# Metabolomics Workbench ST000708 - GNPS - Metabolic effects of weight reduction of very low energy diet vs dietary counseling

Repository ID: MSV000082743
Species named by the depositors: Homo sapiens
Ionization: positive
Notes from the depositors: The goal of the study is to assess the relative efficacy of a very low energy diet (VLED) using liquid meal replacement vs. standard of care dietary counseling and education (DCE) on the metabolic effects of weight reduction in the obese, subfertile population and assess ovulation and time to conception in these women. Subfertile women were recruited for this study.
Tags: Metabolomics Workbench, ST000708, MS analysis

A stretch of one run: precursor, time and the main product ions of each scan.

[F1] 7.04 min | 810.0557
m/z 146.976, Int. 51;
m/z 184.074, Int. 1000;
m/z 185.074, Int. 38;
m/z 626.529, Int. 71;
m/z 652.546, Int. 258;
m/z 725.518, Int. 76;
m/z 750.489, Int. 39;
m/z 760.601, Int. 58;
m/z 760.634, Int. 150;
m/z 762.568, Int. 59;
m/z 762.593, Int. 39;
m/z 775.561, Int. 39;
m/z 776.540, Int. 39;
m/z 781.614, Int. 40;
m/z 781.640, Int. 59;
m/z 784.573, Int. 284;
m/z 784.598, Int. 225;
m/z 785.587, Int. 582;
m/z 810.067, Int. 80

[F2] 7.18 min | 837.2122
m/z 124.995, Int. 46;
m/z 184.073, Int. 1000;
m/z 185.076, Int. 155;
m/z 356.069, Int. 155;
m/z 357.071, Int. 146;
m/z 373.097, Int. 53;
m/z 506.361, Int. 92;
m/z 630.524, Int. 69;
m/z 778.524, Int. 152;
m/z 778.569, Int. 305;
m/z 806.126, Int. 349;
m/z 810.570, Int. 39;
m/z 811.605, Int. 194;
m/z 812.585, Int. 39;
m/z 813.623, Int. 117

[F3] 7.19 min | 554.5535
m/z 264.269, Int. 247;
m/z 265.273, Int. 371;
m/z 266.275, Int. 203;
m/z 283.285, Int. 46;
m/z 284.286, Int. 31;
m/z 518.523, Int. 103;
m/z 536.533, Int. 1000

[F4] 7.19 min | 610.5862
m/z 59.063, Int. 150;
m/z 281.052, Int. 52;
m/z 311.269, Int. 68;
m/z 312.264, Int. 245;
m/z 313.266, Int. 175;
m/z 337.268, Int. 56;
m/z 338.273, Int. 207;
m/z 338.301, Int. 85;
m/z 339.277, Int. 276;
m/z 573.501, Int. 74;
m/z 575.498, Int. 1000;
m/z 593.505, Int. 128;
m/z 610.592, Int. 911

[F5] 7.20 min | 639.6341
m/z 88.113, Int. 350;
m/z 217.172, Int. 78;
m/z 264.268, Int. 21;
m/z 534.525, Int. 211;
m/z 552.540, Int. 62;
m/z 566.353, Int. 94;
m/z 566.376, Int. 31;
m/z 622.417, Int. 296;
m/z 639.641, Int. 1000

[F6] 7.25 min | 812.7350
m/z 125.000, Int. 45;
m/z 184.074, Int. 1000;
m/z 185.076, Int. 267;
m/z 794.662, Int. 110;
m/z 810.076, Int. 68

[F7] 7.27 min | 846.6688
m/z 184.073, Int. 204;
m/z 788.616, Int. 1000

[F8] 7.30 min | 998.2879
m/z 207.031, Int. 6;
m/z 221.085, Int. 11;
m/z 223.065, Int. 13;
m/z 266.999, Int. 23;
m/z 281.051, Int. 67;
m/z 297.083, Int. 14;
m/z 341.019, Int. 69;
m/z 355.071, Int. 205;
m/z 371.102, Int. 203;
m/z 415.040, Int. 11;
m/z 429.090, Int. 165;
m/z 445.120, Int. 140;
m/z 503.105, Int. 88;
m/z 519.139, Int. 27;
m/z 593.157, Int. 7;
m/z 725.165, Int. 7;
m/z 947.220, Int. 7;
m/z 963.250, Int. 138;
m/z 998.289, Int. 1000

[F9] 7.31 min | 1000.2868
m/z 221.083, Int. 7;
m/z 223.065, Int. 10;
m/z 266.999, Int. 14;
m/z 281.052, Int. 33;
m/z 282.054, Int. 13;
m/z 283.049, Int. 13;
m/z 297.082, Int. 9;
m/z 341.018, Int. 31;
m/z 342.019, Int. 14;
m/z 343.017, Int. 18;
m/z 355.069, Int. 108;
m/z 356.072, Int. 44;
m/z 357.068, Int. 49;
m/z 371.102, Int. 101;
m/z 372.103, Int. 48;
m/z 373.100, Int. 50;
m/z 429.089, Int. 61;
m/z 430.091, Int. 37;
m/z 431.088, Int. 47;
m/z 445.120, Int. 54;
m/z 446.121, Int. 29;
m/z 447.118, Int. 41;
m/z 503.107, Int. 24;
m/z 504.107, Int. 22;
m/z 505.105, Int. 30;
m/z 519.141, Int. 7;
m/z 520.141, Int. 7;
m/z 521.136, Int. 9;
m/z 727.169, Int. 5;
m/z 949.211, Int. 9;
m/z 965.251, Int. 120;
m/z 997.097, Int. 6;
m/z 1000.288, Int. 1000

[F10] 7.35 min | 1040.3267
m/z 59.061, Int. 80;
m/z 435.324, Int. 560;
m/z 435.830, Int. 374;
m/z 627.276, Int. 336;
m/z 812.147, Int. 255;
m/z 831.654, Int. 516;
m/z 847.588, Int. 261;
m/z 848.581, Int. 1000;
m/z 848.638, Int. 391;
m/z 1000.557, Int. 425;
m/z 1010.493, Int. 427

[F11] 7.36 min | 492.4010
m/z 102.129, Int. 1000;
m/z 149.021, Int. 33;
m/z 251.050, Int. 89;
m/z 307.109, Int. 143;
m/z 363.172, Int. 366;
m/z 391.285, Int. 54;
m/z 419.246, Int. 49;
m/z 475.307, Int. 331;
m/z 492.403, Int. 510

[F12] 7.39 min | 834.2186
m/z 184.073, Int. 21;
m/z 207.033, Int. 15;
m/z 223.064, Int. 38;
m/z 266.999, Int. 55;
m/z 281.051, Int. 88;
m/z 297.085, Int. 31;
m/z 341.017, Int. 111;
m/z 355.070, Int. 343;
m/z 371.101, Int. 368;
m/z 429.088, Int. 154;
m/z 445.119, Int. 226;
m/z 447.101, Int. 25;
m/z 651.588, Int. 15;
m/z 775.580, Int. 18;
m/z 834.218, Int. 1000
